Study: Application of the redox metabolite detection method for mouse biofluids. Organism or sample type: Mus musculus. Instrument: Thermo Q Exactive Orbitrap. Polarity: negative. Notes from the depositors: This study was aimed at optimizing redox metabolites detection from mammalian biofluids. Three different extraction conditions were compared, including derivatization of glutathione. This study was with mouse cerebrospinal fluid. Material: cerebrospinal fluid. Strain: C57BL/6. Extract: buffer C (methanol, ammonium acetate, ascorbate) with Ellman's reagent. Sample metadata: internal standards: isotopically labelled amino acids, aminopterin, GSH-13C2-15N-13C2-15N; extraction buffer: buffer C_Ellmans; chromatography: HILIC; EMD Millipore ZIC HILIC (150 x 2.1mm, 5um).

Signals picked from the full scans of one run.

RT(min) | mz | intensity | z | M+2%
20.55 | 396.981 | 6.9e4 | - | -
20.55 | 366.863 | 6.2e4 | - | -
20.57 | 116.965 | 4.3e5 | - | -
20.57 | 143.114 | 4.3e5 | 1 | -
20.57 | 157.132 | 4.1e5 | - | -
20.57 | 255.246 | 2.4e5 | 1 | -
20.57 | 89.028 | 2.4e5 | - | -
20.57 | 244.918 | 1.8e5 | - | -
20.57 | 220.899 | 1.8e5 | - | -
20.57 | 110.029 | 1.6e5 | - | -
20.57 | 260.893 | 1.5e5 | - | -
20.57 | 147.036 | 1.4e5 | - | -
20.57 | 128.041 | 1.3e5 | - | -
20.57 | 138.947 | 1.3e5 | - | -
20.57 | 326.868 | 1.1e5 | - | -
20.57 | 293.191 | 1.0e5 | 1 | -
20.57 | 151.046 | 9.6e4 | - | -
20.57 | 105.024 | 8.2e4 | - | -
20.57 | 237.137 | 7.6e4 | 1 | -
20.57 | 281.263 | 7.5e4 | 1 | -
20.57 | 233.167 | 7.4e4 | 1 | -
20.60 | 94.987 | 2.0e5 | - | -
20.60 | 199.178 | 1.6e5 | - | -
20.60 | 120.977 | 1.1e5 | - | -
20.60 | 156.958 | 7.4e4 | - | -
20.62 | 204.920 | 3.0e5 | - | -
20.62 | 260.890 | 1.3e5 | - | -
20.65 | 157.129 | 4.3e5 | - | -
20.65 | 94.997 | 3.5e5 | - | -
20.65 | 171.145 | 1.6e5 | - | -
20.65 | 90.975 | 1.4e5 | - | -
20.65 | 76.973 | 1.2e5 | - | -
20.65 | 93.038 | 1.2e5 | - | -
20.65 | 72.973 | 1.1e5 | - | -
20.65 | 87.049 | 9.7e4 | - | -
20.65 | 101.029 | 9.5e4 | - | -
20.65 | 99.012 | 9.0e4 | - | -
20.65 | 161.015 | 6.9e4 | - | -
20.65 | 87.012 | 6.1e4 | - | -
20.67 | 121.034 | 2.2e5 | - | -
20.67 | 101.065 | 1.0e5 | - | -
20.67 | 129.097 | 1.0e5 | - | -
20.67 | 156.948 | 8.3e4 | - | -
20.67 | 171.109 | 6.9e4 | - | -
20.67 | 185.119 | 6.8e4 | - | -
20.70 | 116.964 | 3.8e5 | - | -
20.70 | 165.025 | 1.4e5 | - | -
20.70 | 257.992 | 9.2e4 | 1 | -
20.70 | 432.938 | 6.6e4 | 1 | 15
20.70 | 254.929 | 6.0e4 | - | -
20.72 | 135.976 | 2.7e5 | - | -
20.72 | 154.003 | 2.1e5 | 1 | -
20.72 | 306.997 | 1.3e5 | 1 | 9
20.72 | 198.011 | 1.1e5 | - | -
20.72 | 166.060 | 6.6e4 | - | -
20.75 | 175.030 | 9.3e5 | - | -
20.75 | 91.025 | 7.1e5 | - | -
20.75 | 135.035 | 2.3e5 | - | -
20.75 | 172.964 | 1.9e5 | - | -
20.75 | 191.027 | 1.0e5 | - | -
20.75 | 87.048 | 9.5e4 | - | -
20.75 | 169.998 | 7.3e4 | - | -
20.75 | 154.953 | 6.8e4 | - | -
20.77 | 157.128 | 4.0e5 | - | -
20.77 | 116.963 | 3.3e5 | - | -
20.77 | 89.027 | 2.2e5 | - | -
20.77 | 293.183 | 1.3e5 | - | -
20.77 | 117.023 | 1.2e5 | - | -
20.77 | 101.028 | 9.9e4 | - | -
20.77 | 105.023 | 9.1e4 | - | -
20.77 | 172.977 | 8.2e4 | - | -
20.77 | 297.054 | 7.6e4 | - | -
20.77 | 154.966 | 6.8e4 | - | -
20.79 | 255.239 | 2.3e5 | - | -
20.79 | 310.885 | 8.5e4 | - | -
20.80 | 91.024 | 5.8e5 | - | -
20.80 | 396.970 | 1.1e5 | - | -
20.82 | 310.898 | 7.6e4 | - | -
20.85 | 94.997 | 3.5e5 | - | -
20.85 | 121.035 | 2.0e5 | - | -
20.85 | 84.012 | 6.4e4 | - | -
20.87 | 293.188 | 1.2e5 | - | -
20.87 | 281.260 | 5.9e4 | - | -
20.87 | 394.977 | 1.0e6 | - | -
20.87 | 91.025 | 5.4e5 | 1 | -
20.87 | 116.963 | 1.9e5 | - | -
20.87 | 220.187 | 1.7e5 | - | -
20.87 | 244.914 | 1.3e5 | - | -
20.87 | 306.997 | 1.1e5 | - | -
20.87 | 396.976 | 9.0e4 | - | -
20.87 | 99.013 | 7.6e4 | - | -
20.87 | 227.211 | 7.0e4 | - | -
20.90 | 228.939 | 1.4e5 | - | -
20.90 | 128.039 | 1.3e5 | - | -
20.90 | 138.024 | 9.8e4 | - | -
20.90 | 237.131 | 8.1e4 | - | -
20.92 | 110.028 | 1.6e5 | - | -
20.92 | 204.919 | 1.6e5 | - | -
20.92 | 191.025 | 9.5e4 | - | -
20.92 | 154.965 | 8.3e4 | - | -
20.92 | 281.256 | 7.1e4 | - | -
20.92 | 196.990 | 6.6e4 | - | -
20.94 | 255.240 | 2.2e5 | - | -
20.95 | 222.921 | 9.8e4 | - | -
20.95 | 233.161 | 7.5e4 | - | -
20.97 | 220.185 | 1.8e5 | - | -
